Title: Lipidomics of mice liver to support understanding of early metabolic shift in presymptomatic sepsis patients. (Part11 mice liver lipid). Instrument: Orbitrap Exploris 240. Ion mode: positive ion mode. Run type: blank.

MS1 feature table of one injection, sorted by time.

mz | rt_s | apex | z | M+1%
498.452 | 1173 | 5.6e4 | - | -
565.855 | 1173 | 5.4e4 | - | -
702.215 | 1173 | 5.1e4 | - | -
788.578 | 1174 | 8.0e4 | - | -
753.218 | 1174 | 7.3e4 | - | -
492.884 | 1174 | 6.2e4 | - | -
658.478 | 1174 | 6.0e4 | - | -
963.702 | 1174 | 5.5e4 | - | -
551.345 | 1174 | 5.2e4 | - | -
565.567 | 1174 | 5.2e4 | - | -
672.527 | 1174 | 4.8e4 | - | -
643.485 | 1175 | 1.2e5 | - | -
776.574 | 1175 | 9.1e4 | - | -
972.389 | 1175 | 5.3e4 | - | -
724.538 | 1175 | 1.1e5 | - | -
755.554 | 1175 | 7.6e4 | - | -
723.582 | 1175 | 6.3e4 | - | -
876.531 | 1175 | 5.4e4 | - | -
1071.790 | 1175 | 5.1e4 | - | -
520.396 | 1175 | 4.9e4 | - | -
1063.786 | 1175 | 4.7e4 | - | -
300.202 | 1175 | 4.6e4 | - | -
674.504 | 1176 | 6.5e4 | - | -
964.782 | 1176 | 5.7e4 | - | -
956.708 | 1177 | 7.8e4 | - | -
768.562 | 1177 | 6.1e4 | - | -
624.236 | 1177 | 6.1e4 | - | -
565.761 | 1177 | 6.0e4 | - | -
299.062 | 1177 | 5.0e4 | - | -
381.298 | 1177 | 4.6e4 | - | -
477.302 | 1177 | 4.6e4 | - | -
662.498 | 1177 | 1.2e5 | - | -
753.562 | 1177 | 1.0e5 | - | -
636.981 | 1177 | 8.4e4 | - | -
710.520 | 1177 | 6.9e4 | - | -
584.358 | 1177 | 5.5e4 | - | -
406.389 | 1177 | 4.6e4 | - | -
402.270 | 1177 | 4.6e4 | - | -
984.726 | 1178 | 1.1e5 | - | -
848.628 | 1178 | 8.1e4 | - | -
663.166 | 1178 | 7.9e4 | - | -
927.688 | 1178 | 7.6e4 | - | -
554.427 | 1178 | 6.8e4 | - | -
844.616 | 1178 | 5.7e4 | - | -
763.561 | 1178 | 5.3e4 | - | -
513.824 | 1178 | 5.3e4 | - | -
691.507 | 1179 | 9.1e4 | - | -
584.438 | 1179 | 6.5e4 | - | -
309.227 | 1179 | 5.9e4 | - | -
965.713 | 1179 | 5.8e4 | - | -
1034.822 | 1179 | 5.4e4 | - | -
673.415 | 1179 | 5.3e4 | - | -
718.530 | 1179 | 8.0e4 | - | -
1101.315 | 1179 | 7.4e4 | - | -
777.074 | 1179 | 5.6e4 | - | -
879.643 | 1179 | 5.6e4 | - | -
605.125 | 1179 | 4.7e4 | - | -
979.765 | 1179 | 4.7e4 | - | -
920.559 | 1179 | 4.7e4 | - | -
568.348 | 1179 | 4.6e4 | - | -
767.064 | 1180 | 6.0e4 | - | -
301.147 | 1180 | 5.5e4 | - | -
775.566 | 1181 | 9.1e4 | - | -
835.616 | 1181 | 8.1e4 | - | -
723.582 | 1181 | 6.7e4 | - | -
682.515 | 1181 | 6.4e4 | - | -
1014.751 | 1181 | 6.2e4 | - | -
528.374 | 1181 | 6.1e4 | - | -
1158.852 | 1181 | 6.0e4 | 2 | 88
297.204 | 1181 | 4.9e4 | - | -
573.440 | 1181 | 4.9e4 | - | -
259.916 | 1181 | 4.6e4 | - | -
342.191 | 1181 | 4.6e4 | - | -
719.533 | 1181 | 7.7e4 | - | -
762.820 | 1181 | 6.3e4 | - | -
427.846 | 1181 | 5.2e4 | - | -
1011.419 | 1181 | 5.1e4 | - | -
818.593 | 1182 | 9.3e4 | - | -
734.528 | 1182 | 7.3e4 | - | -
1043.774 | 1182 | 6.4e4 | - | -
238.099 | 1182 | 5.1e4 | - | -
832.505 | 1183 | 1.0e5 | - | -
955.707 | 1183 | 9.9e4 | - | -
553.459 | 1183 | 6.5e4 | - | -
1024.621 | 1183 | 5.6e4 | - | -
586.416 | 1183 | 4.8e4 | - | -
329.005 | 1183 | 6.6e4 | - | -
823.603 | 1183 | 6.6e4 | - | -
706.523 | 1183 | 6.5e4 | - | -
732.446 | 1183 | 6.0e4 | - | -
1100.813 | 1183 | 5.3e4 | - | -
769.897 | 1183 | 4.8e4 | - | -
855.970 | 1184 | 8.0e4 | - | -
463.130 | 1184 | 5.5e4 | - | -
603.452 | 1184 | 5.3e4 | - | -
520.395 | 1184 | 5.3e4 | - | -
993.742 | 1185 | 8.1e4 | - | -
717.440 | 1185 | 6.6e4 | - | -
740.884 | 1185 | 5.6e4 | - | -
608.386 | 1185 | 5.6e4 | - | -
322.210 | 1185 | 5.6e4 | - | -
549.918 | 1185 | 5.4e4 | - | -
714.527 | 1185 | 9.6e4 | - | -
1040.632 | 1185 | 6.4e4 | - | -
310.009 | 1185 | 5.2e4 | - | -
615.454 | 1185 | 5.2e4 | - | -
469.296 | 1185 | 4.8e4 | - | -
508.457 | 1185 | 4.8e4 | - | -
424.363 | 1186 | 1.5e5 | - | -
673.494 | 1186 | 7.6e4 | - | -
469.393 | 1186 | 7.5e4 | - | -
490.870 | 1186 | 6.1e4 | - | -
385.179 | 1186 | 5.3e4 | - | -
208.891 | 1186 | 4.7e4 | - | -
956.210 | 1187 | 1.1e5 | - | -
777.074 | 1187 | 8.8e4 | - | -
914.679 | 1187 | 7.9e4 | - | -
728.534 | 1187 | 7.1e4 | - | -
738.375 | 1187 | 6.8e4 | - | -
730.872 | 1187 | 5.3e4 | - | -
408.918 | 1187 | 5.1e4 | - | -
760.822 | 1187 | 5.0e4 | - | -
300.202 | 1187 | 4.6e4 | - | -
789.577 | 1187 | 1.2e5 | - | -
760.058 | 1187 | 8.0e4 | 2 | 99
875.986 | 1187 | 7.1e4 | - | -
702.215 | 1187 | 5.8e4 | - | -
585.109 | 1187 | 5.3e4 | - | -
784.574 | 1187 | 5.3e4 | - | -
876.319 | 1187 | 5.3e4 | - | -
262.050 | 1187 | 4.7e4 | - | -
777.235 | 1188 | 7.5e4 | - | -
835.617 | 1188 | 7.3e4 | - | -
774.900 | 1188 | 7.0e4 | - | -
754.552 | 1188 | 6.2e4 | - | -
953.041 | 1188 | 5.9e4 | - | -
798.927 | 1188 | 5.9e4 | - | -
339.345 | 1188 | 5.8e4 | - | -
485.387 | 1188 | 5.5e4 | - | -
743.547 | 1188 | 5.5e4 | - | -
702.015 | 1188 | 4.9e4 | - | -
767.562 | 1189 | 7.3e4 | - | -
726.532 | 1189 | 7.0e4 | - | -
607.960 | 1189 | 6.4e4 | - | -
834.616 | 1189 | 6.0e4 | - | -
565.855 | 1189 | 6.2e4 | - | -
225.121 | 1189 | 5.7e4 | - | -
611.185 | 1189 | 5.1e4 | - | -
772.567 | 1190 | 8.8e4 | - | -
964.780 | 1190 | 5.3e4 | - | -
453.398 | 1190 | 5.0e4 | - | -
731.204 | 1190 | 4.7e4 | - | -
760.226 | 1191 | 1.1e5 | - | -
746.559 | 1191 | 8.4e4 | - | -
818.277 | 1191 | 7.2e4 | - | -
934.028 | 1191 | 6.5e4 | - | -
352.246 | 1191 | 6.3e4 | - | -
700.519 | 1191 | 5.9e4 | - | -
1048.802 | 1191 | 5.3e4 | - | -
304.895 | 1191 | 4.7e4 | - | -
553.459 | 1191 | 4.6e4 | - | -
514.876 | 1191 | 4.6e4 | - | -
837.291 | 1191 | 1.0e5 | - | -
894.999 | 1191 | 9.3e4 | - | -
1071.790 | 1191 | 8.3e4 | - | -
765.061 | 1191 | 7.9e4 | - | -
806.594 | 1191 | 7.0e4 | - | -
847.618 | 1191 | 6.7e4 | - | -
891.648 | 1191 | 6.2e4 | - | -
659.481 | 1191 | 5.3e4 | - | -
529.414 | 1191 | 5.1e4 | - | -
494.441 | 1191 | 5.1e4 | - | -
706.522 | 1192 | 7.7e4 | - | -
1043.772 | 1192 | 7.4e4 | - | -
768.563 | 1192 | 6.4e4 | - | -
464.431 | 1192 | 5.3e4 | - | -
709.824 | 1192 | 4.9e4 | - | -
755.222 | 1193 | 8.2e4 | - | -
734.528 | 1193 | 6.8e4 | - | -
745.879 | 1193 | 6.1e4 | - | -
573.359 | 1193 | 6.0e4 | - | -
557.445 | 1193 | 5.7e4 | - | -
757.556 | 1193 | 5.5e4 | - | -
535.335 | 1193 | 5.4e4 | - | -
436.261 | 1193 | 5.0e4 | - | -
496.384 | 1193 | 4.9e4 | - | -
724.043 | 1193 | 1.3e5 | - | -
477.301 | 1193 | 7.8e4 | - | -
788.577 | 1193 | 7.0e4 | - | -
299.062 | 1193 | 4.9e4 | - | -
1042.771 | 1194 | 8.6e4 | - | -
735.538 | 1194 | 7.8e4 | - | -
991.733 | 1194 | 7.4e4 | - | -
779.579 | 1194 | 7.2e4 | - | -
763.561 | 1194 | 7.1e4 | - | -
631.392 | 1194 | 6.6e4 | - | -
723.582 | 1194 | 5.1e4 | - | -
881.644 | 1195 | 9.0e4 | - | -
751.556 | 1195 | 9.0e4 | - | -
743.545 | 1195 | 8.1e4 | - | -
